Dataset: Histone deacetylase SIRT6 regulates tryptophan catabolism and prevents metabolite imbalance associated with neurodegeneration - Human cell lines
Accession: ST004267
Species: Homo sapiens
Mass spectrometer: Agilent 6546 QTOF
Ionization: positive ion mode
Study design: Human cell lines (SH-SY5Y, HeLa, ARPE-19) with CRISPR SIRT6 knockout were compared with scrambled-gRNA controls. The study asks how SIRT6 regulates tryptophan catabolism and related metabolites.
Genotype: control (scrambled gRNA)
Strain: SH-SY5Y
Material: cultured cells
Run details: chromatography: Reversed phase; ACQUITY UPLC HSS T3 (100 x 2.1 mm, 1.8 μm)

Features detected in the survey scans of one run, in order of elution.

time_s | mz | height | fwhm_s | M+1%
409 | 790.065 | 2.5e4 | 8 | -
409 | 836.906 | 2.3e4 | 6 | 128
409 | 912.586 | 2.3e4 | 6 | 92
409 | 316.186 | 2.3e4 | 8 | -
409 | 552.283 | 2.3e4 | 6 | 92
409 | 717.779 | 2.3e4 | 6 | -
409 | 921.739 | 2.2e4 | 6 | -
409 | 912.421 | 2.1e4 | 6 | 135
409 | 789.920 | 2.1e4 | 6 | -
409 | 717.636 | 2.0e4 | 6 | -
409 | 834.579 | 2.0e4 | 6 | -
409 | 717.923 | 1.9e4 | 6 | -
409 | 834.413 | 1.9e4 | 6 | 89
409 | 921.239 | 1.8e4 | 6 | 119
409 | 715.354 | 1.8e4 | 6 | -
409 | 713.356 | 1.7e4 | 5 | -
409 | 715.496 | 1.7e4 | 5 | -
409 | 836.739 | 1.5e4 | 6 | 193
409 | 962.941 | 1.5e4 | 5 | -
409 | 713.214 | 1.4e4 | 5 | -
409 | 835.248 | 1.3e4 | 5 | -
409 | 718.066 | 1.3e4 | 5 | -
409 | 713.500 | 1.2e4 | 9 | -
409 | 963.108 | 1.2e4 | 5 | -
411 | 102.091 | 6.8e4 | 5 | -
411 | 295.165 | 6.5e4 | 5 | -
411 | 148.050 | 3.9e4 | 5 | -
411 | 124.073 | 2.6e4 | 5 | -
411 | 441.233 | 2.3e4 | 8 | -
411 | 486.110 | 2.2e4 | 5 | -
411 | 790.207 | 2.0e4 | 6 | -
411 | 764.543 | 1.8e4 | 5 | -
411 | 366.163 | 1.6e4 | 6 | -
411 | 764.341 | 1.6e4 | 5 | -
411 | 712.364 | 1.5e4 | 9 | -
411 | 552.729 | 1.5e4 | 8 | -
411 | 228.662 | 1.3e4 | 6 | -
412 | 344.181 | 6.3e4 | 8 | 18
412 | 301.118 | 3.7e4 | 4 | -
412 | 794.411 | 3.5e4 | 6 | -
412 | 542.244 | 3.5e4 | 5 | -
412 | 681.068 | 3.1e4 | 5 | -
412 | 681.211 | 2.9e4 | 5 | -
412 | 794.244 | 2.5e4 | 6 | 122
412 | 680.925 | 2.2e4 | 5 | -
412 | 794.746 | 2.2e4 | 5 | -
412 | 681.353 | 2.1e4 | 5 | -
412 | 859.892 | 2.0e4 | 8 | -
412 | 859.748 | 1.7e4 | 9 | -
412 | 514.248 | 1.6e4 | 8 | -
412 | 681.497 | 1.4e4 | 5 | -
412 | 860.320 | 1.4e4 | 8 | -
413 | 265.154 | 9.4e4 | 5 | -
413 | 380.616 | 3.5e4 | 5 | -
413 | 860.178 | 2.0e4 | 8 | -
413 | 860.034 | 1.9e4 | 8 | -
413 | 338.134 | 1.7e4 | 5 | -
413 | 860.461 | 1.5e4 | 6 | -
413 | 677.637 | 1.3e4 | 5 | -
414 | 275.146 | 2.8e4 | 6 | -
414 | 863.173 | 1.6e4 | 10 | -
414 | 312.132 | 1.3e4 | 6 | -
414 | 343.196 | 1.3e4 | 14 | -
414 | 729.233 | 1.3e4 | 5 | -
416 | 617.697 | 1.1e5 | 6 | 18
416 | 618.449 | 1.1e5 | 6 | -
416 | 158.117 | 5.8e4 | 6 | -
416 | 992.507 | 5.2e4 | 5 | -
416 | 992.708 | 5.0e4 | 6 | -
416 | 618.573 | 4.7e4 | 6 | -
416 | 992.306 | 4.6e4 | 6 | -
416 | 269.095 | 4.5e4 | 5 | -
416 | 992.908 | 4.1e4 | 6 | -
416 | 863.460 | 3.9e4 | 9 | -
416 | 549.510 | 3.6e4 | 6 | -
416 | 549.399 | 3.5e4 | 6 | 56
416 | 401.202 | 3.1e4 | 6 | -
416 | 549.287 | 2.9e4 | 6 | 103
416 | 863.317 | 2.2e4 | 8 | -
416 | 415.218 | 2.2e4 | 5 | -
416 | 480.262 | 2.1e4 | 6 | -
416 | 996.903 | 2.0e4 | 5 | -
416 | 997.104 | 1.7e4 | 5 | -
416 | 240.635 | 1.5e4 | 6 | -
416 | 713.785 | 1.4e4 | 11 | -
416 | 755.655 | 1.4e4 | 10 | -
416 | 827.590 | 1.4e4 | 5 | -
416 | 729.375 | 1.3e4 | 5 | -
416 | 832.749 | 1.3e4 | 11 | 95
416 | 857.071 | 1.3e4 | 5 | -
416 | 713.928 | 1.2e4 | 8 | -
417 | 863.604 | 7.9e4 | 8 | -
417 | 756.156 | 7.1e4 | 8 | -
417 | 330.202 | 6.1e4 | 4 | -
417 | 492.262 | 4.9e4 | 5 | -
417 | 755.906 | 4.7e4 | 8 | 97
417 | 755.781 | 3.2e4 | 6 | 53
417 | 469.240 | 2.4e4 | 5 | -
417 | 672.251 | 2.3e4 | 6 | -
417 | 410.155 | 2.0e4 | 5 | -
